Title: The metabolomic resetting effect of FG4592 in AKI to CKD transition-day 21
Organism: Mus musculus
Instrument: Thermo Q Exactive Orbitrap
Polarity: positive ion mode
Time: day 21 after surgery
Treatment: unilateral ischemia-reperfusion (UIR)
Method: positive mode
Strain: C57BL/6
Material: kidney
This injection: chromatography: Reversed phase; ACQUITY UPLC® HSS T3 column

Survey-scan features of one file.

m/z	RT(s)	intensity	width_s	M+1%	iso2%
132.1	304	3.7e6	21	7	-
152.1	304	3.2e6	6	9	-
171.1	304	2.1e6	8	-	-
138.1	304	1.9e6	6	16	-
123.1	304	1.7e6	44	-	-
291.1	304	6.4e5	6	-	-
235.1	304	5.0e5	4	-	-
115.0	304	4.7e5	21	-	-
151.1	304	4.1e5	6	-	-
187.1	304	3.5e5	17	-	-
221.1	304	3.2e5	7	-	-
155.1	304	2.4e5	6	-	-
346.1	304	2.0e5	9	-	-
185.1	304	2.0e5	20	-	-
144.1	305	1.0e6	6	-	-
143.0	305	9.2e5	57	-	-
83.1	305	7.7e5	11	-	-
130.1	305	7.1e5	9	10	-
156.0	305	6.3e5	30	19	-
102.0	305	4.5e5	20	-	-
146.1	305	4.2e5	23	-	-
84.1	305	3.7e5	13	-	-
636.1	305	2.9e5	6	-	-
163.0	305	2.6e5	15	-	-
208.1	305	2.0e5	13	-	-
143.1	305	1.8e5	27	-	-
205.1	307	2.7e6	27	-	-
194.1	307	1.9e6	17	8	-
199.2	307	8.6e5	14	14	-
190.0	307	7.7e5	15	-	-
145.0	308	1.8e6	12	-	-
129.1	308	9.9e5	18	-	-
229.2	308	6.4e5	9	11	-
138.1	308	3.8e5	8	-	-
186.1	308	2.8e5	10	-	-
169.1	308	2.7e5	27	-	-
246.0	308	2.6e5	12	-	-
117.1	308	2.0e5	17	-	-
102.1	310	1.6e6	9	-	-
183.0	310	1.2e6	7	12	10
218.2	310	5.2e5	7	-	-
160.1	310	2.9e5	52	-	-
129.1	311	5.9e5	26	-	-
160.0	311	3.9e5	18	-	-
163.0	311	2.3e5	11	-	-
133.1	311	2.0e5	13	-	-
132.1	313	3.4e6	9	7	-
101.1	313	1.7e6	6	-	-
113.0	313	1.4e6	5	-	-
153.0	313	6.2e5	6	-	-
151.1	313	3.9e5	6	-	-
206.1	313	3.2e5	8	-	-
125.1	313	2.3e5	14	-	-
168.1	313	1.9e5	6	-	-
246.2	313	1.8e5	12	-	-
155.0	314	1.5e6	6	-	-
287.2	314	7.4e5	9	17	-
190.0	314	7.3e5	9	-	-
127.1	314	7.0e5	9	-	-
152.1	314	4.6e5	8	-	-
182.1	314	2.8e5	80	-	-
153.1	314	2.7e5	18	-	-
171.1	316	2.1e6	12	-	-
137.1	316	3.1e5	26	-	-
137.1	316	2.8e5	15	-	-
179.1	316	2.2e5	11	-	-
151.1	316	1.9e5	8	-	-
194.1	317	3.5e6	8	11	3
285.1	317	2.3e6	8	-	-
478.1	317	1.8e6	6	14	-
153.0	317	1.6e6	9	14	-
144.1	317	6.5e5	6	-	-
145.0	319	1.6e6	90	-	-
113.0	319	1.5e6	23	-	-
128.1	319	1.1e6	8	-	-
199.2	319	1.0e6	26	14	-
308.1	319	9.1e5	11	20	-
262.2	319	8.4e5	6	-	-
298.1	319	7.1e5	6	-	-
90.5	319	6.4e5	154	-	-
107.1	319	5.4e5	41	-	-
299.1	319	4.7e5	4	-	-
140.1	319	3.6e5	44	-	-
232.1	319	3.0e5	6	-	-
117.1	319	2.3e5	9	-	-
163.0	319	2.3e5	12	-	-
168.1	319	2.0e5	11	-	-
102.1	320	1.1e6	39	-	-
144.1	320	7.7e5	6	-	-
427.6	320	4.9e5	7	-	-
88.1	320	3.9e5	111	-	-
138.1	320	3.3e5	9	-	-
187.1	320	3.0e5	11	-	-
133.1	320	2.2e5	9	-	-
428.1	320	1.8e5	6	-	-
116.1	322	1.1e6	7	-	-
224.1	322	5.7e5	4	-	-
166.1	322	5.4e5	27	-	-
115.0	322	3.9e5	32	-	-
112.1	322	3.0e5	62	-	-
204.1	322	2.0e5	68	-	-
170.1	322	1.9e5	14	-	-
101.1	323	1.7e6	14	-	-
146.1	323	3.7e5	15	-	-
245.1	323	2.2e5	7	-	-
121.1	323	1.9e5	17	-	-
435.6	325	1.9e5	8	-	-
194.1	326	2.3e6	24	12	-
224.1	326	8.5e5	6	-	-
90.5	326	5.5e5	20	-	-
174.1	326	3.8e5	14	-	-
310.2	326	3.6e5	14	19	-
132.1	328	3.2e6	6	-	-
217.2	328	6.4e5	6	18	-
151.1	328	6.1e5	8	-	-
283.1	328	4.5e5	8	-	-
125.1	328	2.4e5	26	-	-
100.1	328	2.4e5	20	-	-
245.2	328	2.4e5	15	-	-
128.1	329	1.1e6	15	-	-
208.1	329	3.7e5	17	-	-
187.1	329	3.3e5	17	-	-
160.0	329	2.5e5	15	-	-
285.1	331	2.1e6	6	-	-
171.1	331	2.1e6	27	-	-
153.0	331	1.5e6	76	13	-
177.1	331	1.3e6	9	7	-
190.0	331	8.9e5	21	-	-
166.1	331	7.5e5	6	-	-
287.2	331	7.3e5	9	-	-
132.0	331	4.1e5	58	-	-
185.1	331	2.4e5	41	-	-
211.1	331	1.9e5	17	-	-
99.0	331	1.8e5	69	-	-
205.1	333	2.5e6	15	12	-
98.5	333	1.5e6	58	-	-
224.1	333	9.4e5	21	-	-
129.1	333	4.4e5	20	-	-
100.0	333	3.8e5	8	-	-
99.1	333	3.3e5	21	-	-
283.1	333	3.0e5	8	-	-
132.1	334	3.4e6	12	7	-
127.0	334	1.6e6	24	-	-
83.1	334	1.6e6	27	-	-
199.2	334	8.7e5	70	16	7
224.1	334	8.3e5	14	-	-
144.1	334	7.4e5	9	13	-
151.1	334	4.7e5	11	15	-
326.2	334	4.4e5	9	-	-
423.1	334	3.6e5	8	-	-
319.0	334	3.0e5	8	-	-
269.0	334	2.4e5	8	-	-
276.1	334	2.3e5	6	-	-
163.0	334	2.1e5	18	-	-
247.1	336	1.5e6	9	12	20
104.1	336	1.0e6	18	-	-
217.2	336	9.5e5	11	-	-
263.1	336	6.0e5	9	-	-
158.1	336	4.5e5	78	-	-
156.0	336	4.2e5	9	-	-
89.5	336	1.9e5	42	-	-
250.1	337	1.3e6	9	-	-
113.0	337	1.2e6	6	-	-
264.1	337	2.8e5	6	-	-
102.1	339	1.5e6	6	-	-
151.1	339	5.7e5	11	12	-
211.2	339	3.8e5	11	-	-
152.1	339	2.5e5	19	-	-
100.1	339	2.2e5	21	-	-
367.1	340	3.1e6	9	20	-
279.1	340	1.9e6	6	-	-
83.1	340	1.7e6	6	-	-
123.1	340	1.5e6	21	-	-
190.1	340	1.0e6	12	12	17
211.1	340	3.1e5	9	-	-
174.1	340	3.0e5	109	-	-
172.2	340	2.1e5	21	-	-
205.1	342	2.5e6	52	-	-
102.1	342	1.7e6	5	-	-
144.1	342	9.9e5	26	-	-
107.1	342	6.9e5	13	-	-
138.1	342	6.6e5	8	-	-
222.1	342	6.1e5	24	14	-
443.1	342	3.9e5	6	-	-
237.2	342	3.9e5	6	-	-
209.1	342	2.8e5	8	-	-
579.6	342	2.3e5	8	-	-
587.6	342	2.3e5	8	-	-
117.1	342	2.1e5	16	-	-
150.0	343	1.9e6	17	-	-
128.1	343	1.2e6	19	-	-
103.1	343	8.9e5	6	-	-
435.1	343	5.3e5	6	-	-
152.1	343	2.9e5	38	-	-
163.0	343	2.5e5	12	-	-
133.1	343	2.4e5	16	-	-
179.1	343	2.4e5	20	-	-
110.5	343	2.1e5	23	-	-
118.1	345	2.9e6	6	14	15
93.1	345	6.5e5	219	-	-
221.1	345	6.2e5	21	-	-
107.0	345	6.2e5	10	-	-
129.1	345	5.1e5	6	-	-
156.0	345	4.9e5	16	-	-
188.1	345	1.9e5	10	-	-
149.1	346	3.6e6	4	6	-
131.0	346	3.3e6	6	-	-
103.1	346	2.8e6	4	-	-
444.2	346	1.9e6	6	-	-
127.0	346	1.7e6	33	-	-
102.1	346	1.6e6	6	-	-
116.1	346	1.3e6	30	-	-
102.0	346	1.2e6	64	-	-
207.1	346	1.1e6	6	20	-
144.1	346	9.7e5	7	-	-
126.1	346	8.3e5	80	-	-
310.1	346	7.2e5	9	-	-
130.1	346	7.1e5	61	-	-
220.1	346	4.7e5	9	-	-
119.1	346	4.0e5	23	-	-
329.1	346	3.9e5	9	-	-
91.1	346	3.8e5	4	-	-
237.2	346	3.5e5	4	-	-
119.1	346	3.3e5	6	-	-
148.1	346	3.2e5	9	-	-
266.0	346	2.9e5	6	-	-
221.2	346	2.5e5	15	-	-
192.1	346	2.3e5	24	-	-
148.1	346	1.9e5	38	-	-
147.1	346	1.8e5	15	-	-
149.1	347	3.3e6	4	6	-
131.0	347	2.9e6	7	-	-
118.1	347	2.5e6	6	17	16
98.5	347	1.2e6	305	-	-
144.1	347	9.2e5	12	-	-
286.2	347	8.2e5	6	-	-
90.5	347	7.4e5	23	-	-
208.1	347	6.3e5	9	-	-
163.1	347	5.1e5	4	-	-
259.1	347	4.9e5	7	-	-
281.2	347	4.2e5	24	-	-
160.1	347	4.2e5	23	-	-
115.0	347	3.5e5	9	-	-
150.1	347	3.3e5	64	-	-
100.0	347	3.3e5	12	-	-
98.1	347	2.9e5	41	-	-
153.1	347	2.7e5	71	-	-
140.1	347	2.7e5	9	-	-
125.1	347	2.5e5	16	-	-
278.1	347	2.5e5	9	-	-
160.1	347	2.3e5	33	-	-
409.1	347	2.2e5	7	-	-
115.1	347	2.0e5	9	-	-
127.0	349	1.4e6	7	-	-
190.0	349	1.1e6	10	-	-
267.1	349	1.0e6	6	-	-
143.1	349	5.2e5	7	-	-
398.1	349	4.6e5	7	-	-
172.1	349	3.7e5	13	-	-
228.1	349	3.1e5	6	-	-
132.1	351	3.3e6	24	-	-
170.0	351	1.1e6	6	18	-
290.2	351	8.8e5	6	18	-
129.1	351	5.2e5	8	-	-
240.1	351	4.7e5	6	-	-
128.1	351	3.0e5	41	-	-
123.1	352	1.4e6	14	-	-
144.1	352	9.0e5	6	-	-
144.1	352	7.4e5	11	-	-
162.1	352	3.7e5	15	-	-
137.1	352	2.4e5	12	-	-
192.1	352	2.2e5	6	-	-
302.2	354	1.3e6	6	15	-
146.1	354	9.1e5	9	-	-
325.2	354	7.4e5	10	12	-
129.1	354	4.1e5	23	-	-
237.2	354	3.5e5	14	-	-
229.1	354	2.0e5	9	-	-
87.0	354	1.9e5	64	-	-
137.0	355	3.3e6	61	13	7
311.1	355	1.4e6	6	-	-
143.0	355	7.7e5	427	-	-
167.0	355	5.6e5	20	-	-
99.5	355	4.8e5	211	-	-
311.0	355	2.0e5	6	-	-
298.1	357	2.5e5	5	-	-
171.1	357	2.2e5	38	-	-
156.0	358	5.5e5	11	15	-
129.1	358	4.3e5	6	-	-
298.1	358	4.3e5	6	-	-
153.1	358	3.3e5	6	-	-
219.1	358	2.8e5	9	-	-
125.1	358	2.4e5	12	-	-
436.3	358	1.9e5	30	-	-
384.1	360	2.3e6	6	-	-
195.1	360	2.2e6	5	-	-
144.1	360	8.9e5	8	-	-
226.1	360	6.3e5	6	10	-
312.1	360	6.3e5	6	-	-
252.1	360	4.8e5	6	-	-
158.1	360	4.2e5	60	-	-
187.1	360	3.2e5	12	-	-
160.1	360	3.0e5	33	-	-
227.1	360	3.0e5	11	-	-
99.1	360	2.6e5	12	-	-
180.1	360	2.5e5	15	-	-
154.0	360	2.3e5	65	-	-
133.1	360	2.3e5	15	-	-
240.2	361	3.2e6	6	-	-
195.1	361	2.7e6	6	-	-
113.0	361	1.2e6	6	-	-
217.1	361	1.1e6	6	-	-
342.1	361	1.1e6	6	-	-
273.2	361	5.9e5	6	-	-
107.1	361	5.5e5	20	-	-
382.1	361	4.3e5	6	-	-
138.1	361	4.3e5	15	-	-
151.1	361	4.2e5	6	-	-
140.1	361	3.4e5	37	-	-
250.0	361	2.1e5	6	-	-
155.0	363	2.4e6	6	-	-
171.1	363	1.9e6	6	13	-
123.1	363	1.4e6	11	-	-
116.1	363	1.1e6	6	-	-
144.1	363	6.8e5	6	-	-
325.2	363	6.6e5	35	-	-
114.1	363	6.3e5	23	-	-
231.2	363	5.3e5	5	-	-
133.1	363	2.6e5	8	-	-
137.1	363	2.4e5	6	-	-
117.1	363	2.4e5	15	-	-
221.1	364	2.5e6	6	-	-
242.1	364	2.4e6	6	-	-
128.1	364	1.7e6	6	-	-
202.1	364	7.5e5	6	-	-
184.1	364	5.8e5	8	-	-
184.1	364	3.7e5	8	-	-
188.1	364	3.1e5	11	-	-
130.0	364	2.6e5	20	-	-
139.1	364	2.3e5	28	-	-
100.1	364	2.1e5	12	-	-
158.1	364	1.9e5	6	-	-
171.1	366	2.0e6	6	12	-
184.2	366	1.1e6	5	18	-
196.1	366	7.2e5	6	-	-
192.1	366	3.2e5	15	-	-
243.2	367	3.3e6	11	-	-
485.4	367	2.0e6	5	-	-
129.1	367	5.5e5	8	-	-
521.3	367	5.3e5	8	26	-
158.1	367	4.6e5	20	-	-
187.1	367	3.1e5	11	-	-
163.0	367	2.9e5	68	-	-
243.2	369	1.8e6	6	-	-
94.0	369	3.9e5	58	-	-
138.1	369	3.8e5	8	-	-
324.2	370	3.3e6	17	-	-
83.1	370	2.2e6	32	9	-
123.1	370	1.5e6	17	-	-
190.0	370	1.3e6	23	-	-
189.1	370	1.0e6	5	8	-
203.1	370	4.5e5	6	-	-
178.1	370	3.4e5	6	-	-
130.0	370	2.7e5	44	-	-
100.1	370	2.6e5	21	-	-
252.2	370	2.5e5	12	-	-
165.1	370	2.0e5	8	-	-
169.1	372	2.9e5	35	-	-
133.1	372	2.4e5	11	-	-
110.5	372	2.0e5	11	-	-
170.1	373	5.4e5	8	-	-
237.2	373	3.9e5	17	-	-
100.1	373	2.8e5	6	-	-
232.2	375	1.6e6	5	-	-
129.1	375	4.6e5	15	-	-
119.1	375	3.3e5	56	-	-
171.1	376	2.2e6	9	10	-
128.1	376	1.0e6	11	-	-
144.1	376	9.0e5	6	-	-
247.1	376	5.2e5	9	-	-
260.1	376	5.1e5	6	-	-
151.1	376	4.3e5	8	-	-
281.2	376	4.2e5	37	-	-
169.1	376	2.1e5	6	-	-
208.1	378	6.3e5	8	12	-
107.1	378	5.2e5	9	-	-
151.1	378	2.7e5	8	-	-
139.0	378	2.6e5	8	-	-
255.1	378	2.2e5	8	-	-
211.1	378	2.1e5	38	-	-
324.2	379	3.2e6	18	-	-
116.1	379	9.9e5	6	-	-
194.1	379	9.8e5	12	-	-
126.1	379	7.1e5	8	-	-
151.1	379	4.4e5	9	-	-
138.1	379	4.4e5	17	-	-
129.1	379	3.7e5	26	-	-
252.2	379	2.2e5	9	-	-
83.1	381	2.5e6	9	-	-
243.2	381	1.5e6	8	-	-
